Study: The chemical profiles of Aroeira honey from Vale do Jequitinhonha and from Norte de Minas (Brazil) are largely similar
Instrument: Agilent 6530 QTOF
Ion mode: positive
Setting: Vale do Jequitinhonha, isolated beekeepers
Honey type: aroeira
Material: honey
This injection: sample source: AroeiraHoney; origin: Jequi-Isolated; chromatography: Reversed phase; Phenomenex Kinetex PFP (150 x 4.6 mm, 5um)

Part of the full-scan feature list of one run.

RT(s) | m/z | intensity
554 | 240.944 | 2.3e3
554 | 211.085 | 1.5e3
554 | 217.105 | 1.4e3
554 | 147.056 | 3.8e3
554 | 373.180 | 1.8e3
554 | 303.139 | 1.8e3
554 | 201.123 | 1.1e3
554 | 112.954 | 1.0e3
555 | 200.110 | 1.7e3
555 | 259.114 | 1.5e3
555 | 126.967 | 1.1e3
555 | 201.119 | 1.1e3
555 | 258.114 | 2.4e3
555 | 105.070 | 2.2e3
555 | 347.085 | 1.8e3
555 | 109.066 | 1.5e3
555 | 228.103 | 1.3e3
555 | 351.094 | 1.1e3
555 | 123.079 | 9.9e2
555 | 149.095 | 9.8e2
556 | 297.240 | 2.2e3
556 | 141.038 | 1.6e3
556 | 139.111 | 1.3e3
556 | 285.124 | 2.8e3
556 | 152.981 | 1.4e3
556 | 167.107 | 1.3e3
556 | 363.112 | 1.1e3
556 | 317.120 | 1.0e3
557 | 289.162 | 2.3e3
557 | 261.132 | 1.8e3
557 | 349.099 | 1.6e3
557 | 188.070 | 1.3e3
557 | 336.108 | 1.1e3
557 | 319.173 | 3.3e3
557 | 215.080 | 2.8e3
557 | 271.086 | 2.4e3
557 | 411.164 | 1.7e3
557 | 139.075 | 1.4e3
557 | 264.121 | 1.1e3
557 | 345.144 | 1.1e3
558 | 309.123 | 1.7e3
558 | 441.803 | 1.3e3
558 | 109.076 | 1.2e3
558 | 469.132 | 1.2e3
558 | 265.024 | 1.1e3
558 | 166.959 | 1.0e3
558 | 169.075 | 1.7e3
558 | 144.102 | 1.2e3
559 | 267.062 | 1.3e3
559 | 446.797 | 1.1e3
559 | 245.077 | 1.1e3
559 | 357.147 | 1.0e3
559 | 178.086 | 1.0e3
559 | 337.093 | 1.3e3
559 | 311.144 | 9.4e2
560 | 303.138 | 1.9e3
560 | 193.932 | 1.0e3
560 | 388.134 | 9.3e2
561 | 217.102 | 1.7e3
561 | 257.129 | 1.3e3
561 | 347.158 | 9.6e2
562 | 286.201 | 2.7e3
562 | 463.171 | 1.7e3
562 | 130.065 | 1.0e3
562 | 127.039 | 1.0e3
562 | 359.158 | 9.4e2
562 | 335.093 | 9.4e2
562 | 249.025 | 2.6e3
562 | 153.029 | 2.3e3
562 | 347.123 | 2.3e3
562 | 349.101 | 1.9e3
562 | 316.974 | 1.8e3
562 | 382.148 | 1.5e3
562 | 110.071 | 1.3e3
562 | 244.046 | 1.3e3
562 | 163.978 | 1.2e3
562 | 358.152 | 1.1e3
562 | 111.043 | 1.0e3
563 | 379.102 | 2.5e3
563 | 305.155 | 1.8e3
563 | 450.234 | 1.2e3
563 | 276.956 | 1.2e3
563 | 186.149 | 1.1e3
563 | 144.175 | 1.1e3
563 | 177.995 | 1.0e3
563 | 395.076 | 9.6e2
563 | 265.003 | 3.8e3
563 | 425.159 | 3.1e3
563 | 251.016 | 2.6e3
563 | 147.984 | 2.0e3
563 | 421.021 | 1.8e3
563 | 229.098 | 1.7e3
563 | 359.132 | 1.6e3
563 | 123.045 | 1.6e3
563 | 427.038 | 1.3e3
563 | 141.036 | 1.1e3
563 | 172.062 | 1.1e3
564 | 191.002 | 3.3e3
564 | 371.169 | 1.8e3
564 | 204.010 | 1.6e3
